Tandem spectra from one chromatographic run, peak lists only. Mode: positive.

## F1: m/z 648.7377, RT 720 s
m/z	I(rel)
158.962	2
212.133	1
223.134	1
264.261	1
326.339	1
328.356	5
339.379	2
340.393	3
365.227	2
370.348	2
378.409	2
414.344	1
457.356	1
587.001	1
646.661	2
646.717	10
648.734	100

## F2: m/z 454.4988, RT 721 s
m/z	I(rel)
282.316	8
300.325	100
301.329	21
338.372	5
452.518	61

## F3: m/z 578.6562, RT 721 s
m/z	I(rel)
239.229	3
252.875	3
267.273	6
270.311	6
271.318	6
284.329	6
295.301	10
296.290	3
296.330	4
300.289	4
300.326	31
301.332	5
323.335	4
324.356	3
325.371	4
326.377	9
338.371	3
356.392	5
562.587	4
563.621	3
576.647	21
578.655	100

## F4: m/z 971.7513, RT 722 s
m/z	I(rel)
195.062	17
240.066	29
477.320	23
489.376	21
641.440	18
699.482	43
700.485	22
711.483	100
712.482	52
727.479	36
728.481	18
729.518	24
823.585	22
824.601	20
841.620	96
842.614	96
843.630	21
865.662	19
883.667	65
884.658	39
885.663	22
971.752	78

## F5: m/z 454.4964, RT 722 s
m/z	I(rel)
282.313	7
300.325	100
301.327	23
452.518	47

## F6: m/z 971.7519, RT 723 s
m/z	I(rel)
181.047	21
240.060	33
265.138	18
317.208	21
337.165	18
405.294	36
489.395	33
628.428	27
711.475	70
712.481	36
713.481	18
727.469	21
729.521	39
770.641	27
799.605	22
823.613	20
841.616	100
842.619	60
843.624	19
883.662	82
884.665	46
971.751	89

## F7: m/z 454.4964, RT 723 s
m/z	I(rel)
282.310	5
300.325	100
301.330	14
452.516	33

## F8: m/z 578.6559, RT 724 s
m/z	I(rel)
96.092	3
204.036	3
239.237	8
270.315	6
282.316	6
284.336	6
285.331	3
295.309	3
296.293	3
296.324	6
297.339	4
300.323	39
301.336	3
324.346	5
326.382	6
328.364	3
375.254	4
385.413	3
422.426	3
562.640	3
576.633	17
578.656	100

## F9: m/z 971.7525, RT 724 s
m/z	I(rel)
240.059	19
253.068	34
335.219	19
405.303	33
489.391	27
505.384	21
601.401	23
617.471	23
711.479	77
712.489	32
729.535	21
730.532	22
799.602	24
823.609	20
841.611	57
842.612	49
843.624	20
883.670	100
884.671	44
885.665	23
905.740	19
971.752	76

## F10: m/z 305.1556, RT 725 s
m/z	I(rel)
219.131	5
303.097	4
303.133	4
303.232	4
305.155	100

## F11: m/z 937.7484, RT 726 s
m/z	I(rel)
158.965	11
207.099	20
335.216	8
420.313	8
503.369	10
525.364	7
526.356	17
527.378	12
529.389	10
536.604	10
751.574	7
807.604	11
808.608	8
808.637	8
809.623	100
810.631	79
811.637	18
812.637	9
851.663	8
933.718	11
935.747	11
937.748	22

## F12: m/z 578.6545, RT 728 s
m/z	I(rel)
111.116	3
137.131	4
245.083	3
267.269	4
268.306	5
295.300	8
296.293	3
296.330	6
296.352	6
297.328	4
298.341	3
300.326	18
324.361	4
326.372	5
338.377	4
352.400	6
366.398	3
405.283	4
409.208	3
562.643	3
576.647	19
578.654	100

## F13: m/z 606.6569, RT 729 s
m/z	I(rel)
142.128	2
156.186	2
264.271	2
267.269	11
281.309	2
282.319	2
284.332	4
294.295	2
296.335	4
323.328	7
324.344	4
328.352	2
352.385	3
352.410	3
353.390	3
356.390	2
418.129	2
465.238	2
562.641	2
604.640	3
604.698	4
606.654	100

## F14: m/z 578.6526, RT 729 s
m/z	I(rel)
101.071	4
184.890	4
239.242	4
266.250	4
267.267	7
268.303	5
270.313	11
282.322	4
295.305	4
296.326	7
300.333	13
301.339	4
310.316	4
324.367	9
326.368	7
352.393	9
422.448	4
428.823	4
483.735	4
562.626	10
576.652	6
578.656	100

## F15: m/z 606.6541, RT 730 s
m/z	I(rel)
148.006	2
235.151	2
265.245	2
267.273	7
270.317	2
277.216	2
282.316	6
284.339	4
296.332	5
298.341	2
323.335	6
326.391	2
333.941	3
338.378	2
340.413	2
352.392	5
356.380	2
547.196	2
587.004	3
590.649	2
604.678	6
606.654	100

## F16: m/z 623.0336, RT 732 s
m/z	I(rel)
216.924	8
269.938	8
287.947	10
300.282	7
331.955	9
333.949	8
351.958	9
393.970	37
413.982	10
415.972	21
455.992	22
475.990	20
476.999	8
477.991	43
479.993	9
540.003	100
541.009	17
558.014	26
559.018	8
602.019	8
620.705	96
623.036	83

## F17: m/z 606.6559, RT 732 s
m/z	I(rel)
95.084	3
109.102	3
200.943	5
213.123	3
226.953	3
245.120	3
253.116	4
267.273	6
284.330	3
296.323	3
297.817	4
306.070	3
323.326	4
324.339	4
328.351	4
329.359	3
340.388	5
438.191	3
590.657	8
604.625	3
604.677	3
606.652	100

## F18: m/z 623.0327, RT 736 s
m/z	I(rel)
158.962	6
216.925	17
226.950	10
289.942	10
291.939	6
329.956	7
331.954	16
333.937	11
351.956	6
373.970	6
393.973	19
413.979	16
415.982	7
455.986	17
457.979	6
475.992	20
477.989	33
540.007	90
541.010	9
558.016	38
620.709	14
623.033	100

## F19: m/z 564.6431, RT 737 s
m/z	I(rel)
133.088	1
145.102	1
151.153	1
158.963	3
216.926	1
226.947	4
230.103	1
256.296	1
282.280	1
284.330	3
289.909	1
291.250	1
294.867	1
296.217	1
310.299	1
312.368	1
340.393	1
377.192	1
388.749	1
549.571	1
562.627	2
564.644	100

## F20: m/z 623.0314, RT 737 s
m/z	I(rel)
216.922	10
226.951	13
245.937	9
250.931	6
282.279	7
300.290	7
331.953	8
351.959	9
393.972	21
413.978	15
415.968	19
455.983	18
457.984	10
475.992	28
477.986	42
478.994	6
540.008	100
541.008	13
558.019	40
559.020	7
620.708	13
623.031	93

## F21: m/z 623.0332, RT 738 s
m/z	I(rel)
158.964	7
226.951	15
266.928	6
274.932	5
287.947	8
289.944	9
331.952	19
351.957	7
353.962	7
393.973	21
413.974	16
415.975	8
455.988	17
457.977	8
475.993	18
477.987	39
494.002	5
540.006	92
541.006	17
558.018	38
620.701	5
623.032	100

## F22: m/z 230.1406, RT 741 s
m/z	I(rel)
107.060	15
109.065	3
118.969	11
123.972	4
124.089	42
125.086	4
146.089	3
148.093	13
149.085	13
170.134	4
172.087	11
186.080	4
189.109	7
190.112	6
213.112	4
215.099	3
230.139	100

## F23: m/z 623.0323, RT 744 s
m/z	I(rel)
204.973	4
289.943	7
290.927	5
329.958	5
331.953	14
333.950	4
351.962	9
353.959	5
391.978	4
393.969	25
413.974	15
415.972	13
455.989	21
456.991	5
457.987	6
475.994	27
477.989	42
540.008	100
541.011	15
558.014	42
559.021	5
623.033	92

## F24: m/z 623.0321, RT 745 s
m/z	I(rel)
287.946	4
289.946	5
292.922	6
311.948	4
331.951	11
351.958	5
373.966	5
391.974	5
393.970	21
413.976	14
415.972	16
455.987	19
457.979	6
475.993	24
477.989	35
478.989	5
540.007	100
541.008	13
558.014	32
623.032	96

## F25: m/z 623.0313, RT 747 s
m/z	I(rel)
287.949	5
289.942	6
290.928	5
329.960	4
331.954	13
333.948	4
351.958	10
373.963	4
393.969	21
395.971	4
413.977	13
415.971	17
455.989	21
457.982	7
475.995	24
477.988	40
478.979	5
540.006	100
541.008	13
558.017	32
623.032	98

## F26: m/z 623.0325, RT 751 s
m/z	I(rel)
269.936	4
287.947	4
289.943	7
291.938	6
311.947	4
331.952	12
351.960	6
353.958	4
393.971	22
395.966	5
413.975	13
415.971	12
455.987	19
457.984	7
475.992	21
477.990	37
540.006	100
541.009	9
558.018	35
559.021	4
623.033	98

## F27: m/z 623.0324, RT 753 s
m/z	I(rel)
269.937	6
287.947	7
289.944	5
291.938	4
331.955	12
351.959	10
353.955	4
371.966	4
393.970	21
413.976	11
415.972	15
416.956	4
455.987	19
457.983	6
475.992	21
477.989	38
478.988	4
540.006	100
541.009	14
558.015	31
623.032	99

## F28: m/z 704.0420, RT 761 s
m/z	I(rel)
163.000	4
279.167	4
287.882	5
334.875	5
376.988	5
417.224	6
427.997	4
433.141	7
458.824	4
482.798	5
508.281	4
512.238	5
525.723	4
557.888	6
592.052	5
602.027	27
622.030	31
623.030	6
624.798	5
644.012	100
645.046	6
685.978	6

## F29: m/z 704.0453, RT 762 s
m/z	I(rel)
197.935	5
220.144	7
247.047	6
300.942	5
397.006	5
458.745	5
541.234	5
542.674	5
549.742	5
562.009	6
564.712	5
576.474	5
582.014	7
601.966	6
602.029	11
621.939	5
622.025	17
644.012	100
644.996	5
677.975	7
685.976	6
696.021	5

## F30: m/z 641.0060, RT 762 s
m/z	I(rel)
239.909	9
284.921	13
289.927	10
303.967	10
339.214	9
371.844	11
443.836	9
498.707	9
499.929	9
533.722	9
538.008	10
552.798	11
586.720	10
601.971	16
602.026	100
603.021	20
603.111	10
612.180	10
622.020	35
623.049	14
631.016	17
641.009	20

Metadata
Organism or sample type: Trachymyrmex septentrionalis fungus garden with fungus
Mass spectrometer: maXis
Sample: extract: dichloromethane-methanol 2:1; material: fungus garden; method: C18 reverse phase, ESI positive, maXis Q-TOF; strain: JKS1884
Data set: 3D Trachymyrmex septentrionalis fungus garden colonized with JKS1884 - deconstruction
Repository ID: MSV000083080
